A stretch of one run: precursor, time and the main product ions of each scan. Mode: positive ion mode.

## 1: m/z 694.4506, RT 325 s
mz_values = [694.4474, 691.4944, 691.9714, 692.4710, 89.0546, 177.1106, 337.1041, 683.4666, 692.3719, 117.0853, 155.0968, 124.0766, 133.0825, 221.1377, 265.1656, 683.9542, 692.8809, 85.0968, 243.1527, 178.1177, 254.1440, 691.3586, 144.0750, 344.2517, 146.0877, 287.6823];
intensity_values = [100, 5, 5, 4, 2, 2, 1, 1, 1, 1, 1, 1, 1, 1, 1, 1, 1, 1, 1, 1, 1, 1, 1, 1, 1, 1];

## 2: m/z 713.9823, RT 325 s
mz_values = [713.9850, 89.0538, 177.1092, 166.0857, 705.4730, 133.0837, 210.1132, 144.0737, 711.5273, 87.0399, 254.1352, 366.2702, 711.4047, 708.7953, 706.4379, 221.1367, 224.1817, 711.4688, 377.2066, 711.9969, 203.1071];
intensity_values = [100, 30, 19, 18, 16, 15, 13, 12, 12, 12, 11, 10, 10, 10, 9, 8, 8, 8, 7, 7, 7];

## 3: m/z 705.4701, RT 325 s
mz_values = [365.1334, 702.4313, 702.9406, 705.4687, 703.4553, 89.0571, 702.2640, 366.1432, 276.1517, 702.4955, 703.9370, 232.1303, 177.1151, 701.8850, 701.9393, 375.1978, 593.3422, 297.8470, 353.2219, 131.0655, 166.0863, 408.2150, 437.2943, 291.2042, 156.1764, 166.1150, 185.1320, 252.1656, 393.2889, 144.0751, 179.0960, 337.1018, 463.2667, 397.2664, 593.8440, 701.4515];
intensity_values = [100, 69, 45, 37, 31, 29, 18, 18, 16, 15, 13, 11, 10, 10, 9, 9, 9, 9, 8, 8, 8, 8, 8, 7, 7, 7, 7, 7, 7, 7, 7, 7, 7, 7, 7, 7];

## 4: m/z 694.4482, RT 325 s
mz_values = [694.4482, 691.4968, 692.4780, 691.9703, 133.0826, 683.4559, 177.1114, 89.0552, 683.9566, 144.0735, 166.0881, 692.3797, 254.1436, 188.1006, 155.0975, 276.1547, 210.1152];
intensity_values = [100, 12, 10, 9, 2, 1, 1, 1, 1, 1, 1, 1, 1, 1, 1, 1, 1];

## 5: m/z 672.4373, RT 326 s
mz_values = [672.4345, 669.9559, 670.4586, 133.0824, 177.1089, 661.9465, 221.1383, 188.1026, 661.4440, 89.0549, 670.3607, 670.8636, 85.0972, 322.2420, 357.3368, 178.1176, 377.2205];
intensity_values = [100, 5, 4, 2, 2, 2, 1, 1, 1, 1, 1, 1, 1, 1, 1, 1, 1];

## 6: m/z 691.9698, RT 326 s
mz_values = [691.9699, 133.0813, 337.1107, 177.1119, 689.4566, 689.4317, 89.0560, 683.4622, 683.9647, 322.2436, 232.1245, 688.4743, 166.0890, 684.4706, 221.1392, 672.4741, 690.4573, 313.3148, 254.1443, 188.1002, 375.1935, 661.9436, 210.1098, 265.1642];
intensity_values = [100, 30, 26, 24, 23, 18, 17, 17, 16, 16, 15, 15, 14, 13, 11, 11, 11, 10, 10, 9, 9, 8, 8, 8];

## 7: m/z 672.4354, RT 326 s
mz_values = [672.4349, 669.9570, 670.4592, 133.0840, 661.9437, 661.4423, 221.1363, 89.0553, 669.5131, 166.0874, 177.1145, 85.0967, 144.0740, 669.4736, 670.3650, 188.1018, 225.2571, 254.1429, 276.1520];
intensity_values = [100, 7, 7, 2, 2, 2, 1, 1, 1, 1, 1, 1, 1, 1, 1, 1, 1, 1, 1];

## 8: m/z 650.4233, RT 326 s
mz_values = [650.4216, 647.4697, 337.1039, 648.4667, 647.9414, 647.3405, 133.0832, 338.1079, 648.3441, 89.0553, 639.9299, 166.0867, 177.1105, 639.4307, 221.1362, 232.1259, 188.1008, 144.0740, 311.2498, 333.1810, 322.2405, 313.3118, 155.0974, 538.3257];
intensity_values = [100, 16, 15, 8, 6, 6, 4, 3, 3, 2, 2, 1, 1, 1, 1, 1, 1, 1, 1, 1, 1, 1, 1, 1];

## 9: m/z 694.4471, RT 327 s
mz_values = [694.4471, 691.4944, 692.4968, 691.9711, 691.3595, 692.3718, 661.9443, 337.1151, 177.1093, 175.0946, 144.0735, 366.2637, 276.1602];
intensity_values = [100, 79, 45, 5, 4, 3, 3, 2, 2, 2, 2, 2, 2];

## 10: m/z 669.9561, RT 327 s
mz_values = [669.9556, 89.0555, 133.0833, 177.1098, 661.9437, 639.4323, 667.4745, 667.4340, 661.4595, 666.4673, 166.0894, 668.4402, 188.1005, 313.3122, 666.4034, 377.2124, 210.1101, 667.3703, 325.1988, 131.0709, 344.7547, 221.1307, 276.1546, 388.2762, 527.8063, 626.9528, 85.0921, 363.1639, 97.0975, 134.0827, 155.0945, 639.8958];
intensity_values = [100, 28, 21, 19, 17, 15, 15, 14, 13, 12, 12, 12, 11, 10, 10, 10, 10, 10, 9, 9, 8, 8, 7, 6, 6, 6, 5, 5, 5, 5, 5, 5];

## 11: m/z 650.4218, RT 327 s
mz_values = [650.4207, 647.4701, 337.1054, 648.4692, 647.3420, 647.9416, 648.3472, 338.1068, 177.1085, 89.0570, 133.0832, 639.4204, 166.0898, 639.9246, 339.1030];
intensity_values = [100, 29, 16, 14, 7, 6, 4, 2, 2, 2, 1, 1, 1, 1, 1];

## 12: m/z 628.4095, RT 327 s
mz_values = [628.4089, 625.9333, 626.4335, 221.1358, 133.0831, 89.0560, 166.0882, 177.1091, 617.4173, 626.4957, 545.4007, 188.1021, 210.1181, 625.4772, 243.1481, 617.9189];
intensity_values = [100, 4, 3, 2, 2, 1, 1, 1, 1, 1, 1, 1, 1, 1, 1, 1];

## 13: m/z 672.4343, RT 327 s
mz_values = [672.4342, 669.9634, 670.4659, 589.4396, 669.5087, 669.4908, 166.0869, 670.3592, 265.1636, 177.1096, 254.1436, 527.3070, 217.1014, 133.0818, 249.1873, 146.0956, 670.5346, 628.4140, 628.9091, 669.4174, 343.2002, 188.1053, 221.1406, 606.3859, 651.4652, 359.2136, 413.2954, 662.4172, 157.0826, 242.1325, 255.1423, 640.4176, 411.2432, 451.2210, 613.3026, 89.0587];
intensity_values = [100, 6, 6, 3, 3, 3, 2, 2, 2, 2, 2, 2, 2, 2, 2, 2, 2, 2, 2, 2, 2, 1, 1, 1, 1, 1, 1, 1, 1, 1, 1, 1, 1, 1, 1, 1];

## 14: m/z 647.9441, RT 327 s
mz_values = [337.1062, 647.9420, 639.4315, 338.1081, 645.4406, 89.0574, 276.1569, 645.4711, 640.4285, 265.1608, 527.8051, 644.4749, 177.1116, 188.0981, 221.1385, 322.7369, 133.0807, 388.2867, 251.1163, 364.2101, 628.4617, 291.2010, 97.0961, 321.2306, 377.2128, 639.9426, 641.4291];
intensity_values = [100, 34, 14, 14, 9, 6, 6, 6, 6, 5, 5, 5, 5, 5, 4, 4, 3, 3, 3, 3, 3, 3, 3, 3, 3, 3, 3];

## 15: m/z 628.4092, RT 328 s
mz_values = [628.4087, 625.9331, 626.4293, 89.0539, 617.4185, 617.9183, 133.0826, 545.4016, 626.8329, 626.3311, 625.4132, 221.1368, 111.1153, 166.0888, 188.1023, 254.1389, 232.1345];
intensity_values = [100, 6, 3, 2, 1, 1, 1, 1, 1, 1, 1, 1, 1, 1, 1, 1, 1];

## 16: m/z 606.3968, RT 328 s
mz_values = [606.3958, 603.4435, 604.4451, 133.0839, 177.1108, 603.9197, 89.0538, 595.9045, 596.4082, 232.1264, 603.5192, 221.1360];
intensity_values = [100, 32, 15, 3, 3, 2, 2, 1, 1, 1, 1, 1];

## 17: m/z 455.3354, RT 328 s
mz_values = [455.3347, 437.3433, 453.3338, 452.3204, 439.3560, 203.1783, 121.1026, 396.3220, 438.3415, 149.0573, 384.2254, 285.1861, 440.3737, 419.3315, 440.3373, 427.3621, 253.2535, 147.1103, 181.1417, 387.1037, 111.1103, 123.0425, 393.3328, 436.3942, 452.3996, 149.0991, 233.0532, 245.2292, 252.0581, 451.3334, 345.2434, 123.0251, 173.1390, 177.1624, 199.0895, 207.1734];
intensity_values = [100, 6, 6, 4, 2, 2, 2, 2, 2, 2, 1, 1, 1, 1, 1, 1, 1, 1, 1, 1, 1, 1, 1, 1, 1, 1, 1, 1, 1, 1, 1, 1, 1, 1, 1, 1];

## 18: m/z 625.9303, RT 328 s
mz_values = [623.0331, 622.0298, 624.0317, 540.0068, 625.9377, 541.0101, 133.0828, 475.9986, 617.4158];
intensity_values = [100, 36, 16, 6, 6, 5, 3, 3, 2];

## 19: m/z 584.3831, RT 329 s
mz_values = [584.3828, 582.4034, 581.9075, 133.0829, 177.1121, 89.0542, 573.8912, 210.1157, 573.3947, 461.7660, 188.1017, 574.3935, 166.0878];
intensity_values = [100, 3, 3, 2, 2, 1, 1, 1, 1, 1, 1, 1, 1];

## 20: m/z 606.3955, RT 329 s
mz_values = [606.3948, 603.4449, 604.4463, 603.9152, 595.4002, 595.9066, 177.1142, 89.0544, 144.0756, 166.0933, 188.1053, 133.0840, 276.1582, 604.3797, 377.2164, 254.1465, 298.1713, 365.1416, 603.2877, 155.0981, 333.1920, 604.8353, 574.8911, 232.1293, 573.3895, 604.3165];
intensity_values = [100, 19, 7, 4, 2, 2, 2, 1, 1, 1, 1, 1, 1, 1, 1, 1, 1, 1, 1, 1, 1, 1, 1, 1, 1, 1];

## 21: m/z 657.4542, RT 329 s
mz_values = [657.4547, 655.4543, 628.4017, 654.4232, 584.3817, 177.1158, 367.1333, 654.4752, 650.4382, 310.2873, 646.2664, 319.2263, 338.1023, 89.0562, 497.3781, 543.3851, 197.1318, 385.1803, 610.2700, 611.4193, 407.3408, 531.3363, 607.8789, 643.4885, 189.0836, 525.3335, 624.3458, 217.1079, 265.1714, 137.1039, 217.0147, 273.1841, 399.3667, 567.2689, 621.4957, 159.1340];
intensity_values = [100, 5, 2, 2, 1, 1, 1, 1, 1, 1, 1, 1, 1, 1, 1, 1, 1, 1, 1, 1, 1, 1, 1, 1, 1, 1, 1, 1, 1, 1, 1, 1, 1, 1, 1, 1];

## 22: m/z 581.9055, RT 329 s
mz_values = [573.3911, 581.9067, 89.0567, 579.3846, 177.1120, 573.8945, 133.0835, 232.1292, 166.0886, 210.1140, 144.0725, 366.2708, 188.1028, 574.3961, 215.1462, 551.3801, 221.1363, 580.4034, 461.2680, 155.0971, 357.3337, 461.7649, 87.0410, 161.1133, 580.3251, 124.0769, 573.9496, 578.4124, 337.1117, 546.8418];
intensity_values = [100, 71, 66, 65, 56, 47, 46, 35, 34, 32, 31, 29, 27, 26, 24, 23, 23, 22, 20, 19, 18, 18, 16, 16, 16, 15, 15, 15, 15, 14];

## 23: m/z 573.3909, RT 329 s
mz_values = [133.0836, 573.3875, 177.1103, 166.0884, 144.0739, 188.1005, 210.1174, 571.4183, 89.0550, 344.2560, 221.1373, 570.3877, 337.1159, 111.1138, 134.0871, 461.2715, 199.1278, 254.1491, 570.3459, 275.1639, 461.7656, 149.0576, 570.8650, 331.1759, 99.1121, 232.1313, 300.7307, 421.2317, 313.3163, 261.1092, 225.2602, 167.1811, 570.5413];
intensity_values = [100, 88, 85, 79, 69, 68, 63, 58, 51, 46, 44, 41, 36, 35, 35, 34, 32, 32, 29, 28, 25, 24, 24, 23, 22, 22, 22, 22, 22, 21, 20, 19, 19];

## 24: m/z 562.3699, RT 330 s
mz_values = [562.3691, 559.4187, 207.1340, 560.4163, 298.1381, 267.1580, 89.0563, 251.1239, 133.0837, 559.8928, 551.3769, 207.0979, 266.1471, 166.0853, 208.1401, 249.1441, 165.0864, 188.1011, 177.1105, 551.8797, 265.2529, 210.1230, 199.1243, 299.1381, 144.0748, 337.2362, 439.2527, 409.2630, 102.0608, 117.0858, 395.2473, 232.1292, 268.1602, 421.2436, 221.1347, 276.1579];
intensity_values = [100, 12, 11, 5, 4, 3, 3, 2, 2, 2, 2, 2, 1, 1, 1, 1, 1, 1, 1, 1, 1, 1, 1, 1, 1, 1, 1, 1, 1, 1, 1, 1, 1, 1, 1, 1];

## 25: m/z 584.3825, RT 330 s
mz_values = [584.3824, 581.9045, 582.4085, 166.0838, 573.3881, 265.1626, 89.0547, 133.0834, 177.1092, 144.0749, 232.1288, 581.3976, 210.1163, 461.2670, 165.0882, 333.1877, 551.8837, 573.8933, 558.0162, 188.1029, 227.1357, 85.0938];
intensity_values = [100, 3, 2, 2, 2, 1, 1, 1, 1, 1, 1, 1, 1, 1, 1, 1, 1, 1, 1, 1, 1, 1];

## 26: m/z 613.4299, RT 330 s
mz_values = [613.4283, 611.3992, 584.3899, 269.1407, 610.4191, 610.3283, 427.3629, 611.4644, 593.4736, 610.3776, 609.9243, 611.2500, 611.5057, 118.0909, 610.5811, 186.1161, 427.3330, 337.1066, 443.1476, 251.1270, 531.3619, 585.4056, 611.3329, 190.9849, 253.0292, 365.1963, 415.3007, 541.3472, 563.8807, 610.4773, 364.3202, 597.5605, 205.1905, 241.1741, 297.1244, 308.2073];
intensity_values = [100, 7, 3, 2, 2, 2, 2, 2, 1, 1, 1, 1, 1, 1, 1, 1, 1, 1, 1, 1, 1, 1, 1, 1, 1, 1, 1, 1, 1, 1, 1, 1, 1, 1, 1, 1];

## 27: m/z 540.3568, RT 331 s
mz_values = [540.3555, 497.2782, 538.3753, 177.1084, 133.0834, 537.8774, 529.3676, 498.2847, 210.1173, 417.2465, 188.1004, 537.3898, 221.1398, 199.1227, 529.8689, 89.0544, 85.0974, 300.2276, 225.2558, 232.1322, 537.3116];
intensity_values = [100, 3, 2, 2, 2, 1, 1, 1, 1, 1, 1, 1, 1, 1, 1, 1, 1, 1, 1, 1, 1];

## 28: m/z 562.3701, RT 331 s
mz_values = [562.3686, 207.1338, 298.1416, 267.1581, 251.1235, 207.0967, 309.2791, 165.0872, 560.4039, 89.0540, 133.0809, 249.1467, 551.8862, 483.3623, 559.4020, 166.0908, 551.3762, 559.8986, 266.1496, 395.2335, 144.0741, 299.1606, 283.2641, 210.1162, 171.1363, 199.1246, 313.2690, 559.5208, 210.1561, 333.1927, 344.2560, 310.2746, 417.2427, 281.1312, 208.1338, 135.1115];
intensity_values = [100, 15, 6, 5, 4, 3, 3, 3, 2, 2, 2, 2, 2, 2, 2, 1, 1, 1, 1, 1, 1, 1, 1, 1, 1, 1, 1, 1, 1, 1, 1, 1, 1, 1, 1, 1];

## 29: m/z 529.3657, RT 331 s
mz_values = [526.3777, 527.3804, 89.0537, 232.1284, 166.0891, 177.1089, 133.0824, 251.0582, 325.1374, 97.0958, 210.1207, 269.0669, 144.0740, 527.2428, 188.1009, 509.3789, 321.2012, 339.2878, 143.1062, 265.1719, 525.2877, 322.7495, 117.0835, 353.2229, 252.0574, 221.1358, 287.2034, 191.1028, 485.3430, 363.1739, 386.2362, 526.8314, 510.3540, 111.1139, 233.1505, 276.1520];
intensity_values = [100, 51, 15, 14, 12, 12, 11, 10, 9, 7, 7, 6, 6, 5, 5, 5, 5, 5, 5, 5, 5, 5, 5, 5, 5, 4, 4, 4, 4, 4, 4, 4, 4, 4, 4, 4];

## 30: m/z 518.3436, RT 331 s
mz_values = [518.3425, 133.0842, 516.3647, 177.1105, 515.3815, 144.0748, 507.3578, 516.4173, 395.7218, 89.0542, 210.1133, 309.2788, 199.1259, 322.2448, 507.8539, 265.1555, 188.1014, 155.0960];
intensity_values = [100, 3, 3, 2, 2, 1, 1, 1, 1, 1, 1, 1, 1, 1, 1, 1, 1, 1];

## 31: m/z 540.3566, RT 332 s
mz_values = [540.3561, 497.2855, 498.2801, 529.8630, 537.3877, 166.0875, 417.2398, 377.2259, 538.3554, 417.7443, 133.0801, 344.2605, 538.3831, 89.0549, 437.2180, 261.1140, 177.1069, 101.0946, 496.3419, 240.0713, 155.0948, 142.9436, 407.3073, 213.1620, 490.6797, 441.2340, 505.3658, 512.7900, 144.0759, 199.1203, 313.2931, 111.0717, 499.2629];
intensity_values = [100, 4, 3, 2, 2, 2, 2, 1, 1, 1, 1, 1, 1, 1, 1, 1, 1, 1, 1, 1, 1, 1, 1, 1, 1, 1, 1, 1, 1, 1, 1, 1, 1];

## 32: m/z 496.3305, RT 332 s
mz_values = [496.3302, 89.0547, 177.1111, 373.2111, 373.7168, 133.0825, 485.3500, 232.1303, 493.3328, 210.1195, 166.0876, 199.1226, 494.5625, 144.0729, 146.0925, 485.8364, 298.1645, 157.1172];
intensity_values = [100, 2, 1, 1, 1, 1, 1, 1, 1, 1, 1, 1, 1, 1, 1, 1, 1, 1];

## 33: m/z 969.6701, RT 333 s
mz_values = [969.6687, 965.7075, 966.7015, 967.7170, 495.3616, 967.6132, 966.6176, 133.0854, 483.3947, 964.6950];
intensity_values = [100, 2, 1, 1, 1, 1, 1, 1, 1, 1];

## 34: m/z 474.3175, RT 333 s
mz_values = [474.3170, 363.1715, 455.3709, 307.1068, 313.2720, 419.2398, 217.1407, 456.3775, 133.0829, 364.1764, 251.0492, 239.2381, 351.2001, 463.3276, 314.2821, 472.3520, 420.2420, 417.3380, 457.3842, 441.3710, 177.1165, 471.3444, 199.1272, 333.0386, 351.7263, 413.3555, 83.0831, 237.0988, 427.3557, 188.1010, 240.2335, 396.3396, 157.0907, 166.0823, 259.2495, 109.0963];
intensity_values = [100, 11, 10, 6, 6, 5, 4, 4, 3, 3, 2, 2, 1, 1, 1, 1, 1, 1, 1, 1, 1, 1, 1, 1, 1, 1, 1, 1, 1, 1, 1, 1, 1, 1, 1, 1];

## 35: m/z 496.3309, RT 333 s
mz_values = [496.3307, 381.2755, 382.2845, 494.3515, 493.3410, 439.3227, 95.0799, 485.8451, 108.0838, 376.2812, 478.4233, 89.0562, 204.1810, 479.4041, 163.0815, 448.3374, 494.3177, 97.0981, 165.1322, 374.2158, 117.0785, 189.1581, 261.1506, 395.2848, 493.8521, 121.0968, 214.0419, 478.3441, 431.4059, 378.0968, 445.3649, 161.0939, 175.1491, 355.2172, 382.2540, 493.2758];
intensity_values = [100, 15, 6, 5, 5, 4, 3, 2, 2, 2, 2, 2, 2, 2, 2, 2, 2, 2, 2, 2, 2, 2, 1, 1, 1, 1, 1, 1, 1, 1, 1, 1, 1, 1, 1, 1];

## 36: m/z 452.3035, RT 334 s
mz_values = [452.3063, 449.3223, 450.3308, 435.3269, 199.1317, 450.3926, 136.1006, 239.2415, 328.2264, 231.0526, 240.2355, 385.2535, 324.0391, 147.1020, 222.1532, 217.1197, 226.1905, 81.0641, 95.0784, 180.1292, 279.2318, 301.1246, 351.2056, 415.2640, 450.2079, 81.0218, 174.9880, 188.0050, 198.1401, 261.2177, 271.1693, 284.0375, 314.1720, 326.2176, 333.1987, 450.2678];
intensity_values = [100, 17, 8, 4, 3, 2, 2, 2, 2, 2, 2, 2, 2, 2, 2, 2, 2, 1, 1, 1, 1, 1, 1, 1, 1, 1, 1, 1, 1, 1, 1, 1, 1, 1, 1, 1];

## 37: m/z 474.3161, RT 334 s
mz_values = [474.3197, 363.1720, 419.2342, 420.2338, 455.3687, 313.2778, 109.0987, 472.4120, 83.0791, 454.3499, 308.1112, 364.1791, 471.3542, 456.3883, 217.1401, 133.0964, 192.1846, 177.1185, 221.1384, 427.3549, 190.1175, 235.2025, 249.0224, 251.0300, 119.0861, 223.1488, 472.3701, 143.1019, 457.3737, 187.1051, 272.2458, 279.2297, 417.3578, 309.2734, 401.3517, 224.2031];
intensity_values = [100, 28, 21, 18, 17, 12, 8, 8, 7, 7, 7, 7, 7, 6, 6, 6, 6, 5, 5, 5, 5, 5, 5, 5, 5, 5, 5, 5, 5, 4, 4, 4, 4, 4, 4, 4];

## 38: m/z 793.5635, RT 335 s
mz_values = [793.5628, 791.5444, 337.1121, 790.5815, 184.0738, 789.6043, 449.3278, 789.5621, 791.0058, 202.1387, 789.5169, 403.2903, 479.3707, 429.3670, 483.3776, 481.3609, 789.4611, 790.4105, 791.4562, 350.2334];
intensity_values = [100, 2, 1, 1, 1, 1, 1, 1, 1, 1, 1, 1, 1, 1, 1, 1, 1, 1, 1, 1];

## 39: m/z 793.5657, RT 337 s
mz_values = [793.5670, 791.5730, 789.5736, 337.1021, 790.5754, 184.0756, 477.3426, 365.1378, 610.5352, 791.4859, 481.3638, 790.4276, 479.3528, 267.1979, 707.4773, 338.1037, 478.3200, 275.2012, 355.1419, 485.3580, 240.1660, 265.1385, 621.4958, 623.4276, 792.0620, 346.0568, 438.3374, 483.2329, 575.7074, 773.5724, 220.1252, 461.0017, 639.4077, 701.5081, 243.1640, 312.2543];
intensity_values = [100, 7, 6, 6, 6, 3, 3, 3, 3, 3, 3, 3, 2, 2, 2, 2, 2, 2, 2, 2, 2, 2, 2, 2, 2, 2, 2, 2, 2, 2, 2, 2, 2, 2, 1, 1];

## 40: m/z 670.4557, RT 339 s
mz_values = [670.4531, 667.5096, 667.4490, 365.1371, 244.1659, 667.5579, 668.5095, 667.7786, 175.1310, 426.3515, 668.4575, 157.1251, 447.3302, 568.1344, 167.1045, 321.2104, 190.0953, 245.1350, 279.8157, 616.8803, 405.2008, 502.2404, 508.3072, 653.3873, 302.7083, 272.2190, 667.1159, 186.1209, 625.7808, 668.8633, 233.0345, 385.3542, 387.2441];
intensity_values = [100, 8, 8, 8, 7, 5, 5, 4, 4, 4, 4, 4, 4, 4, 3, 3, 3, 3, 3, 3, 3, 3, 3, 3, 3, 3, 3, 3, 3, 3, 3, 3, 3];

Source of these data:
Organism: Homo sapiens
Instrument: maXis
Clinical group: healthy
Material: skin
Project: DrugMetabolism
Tags: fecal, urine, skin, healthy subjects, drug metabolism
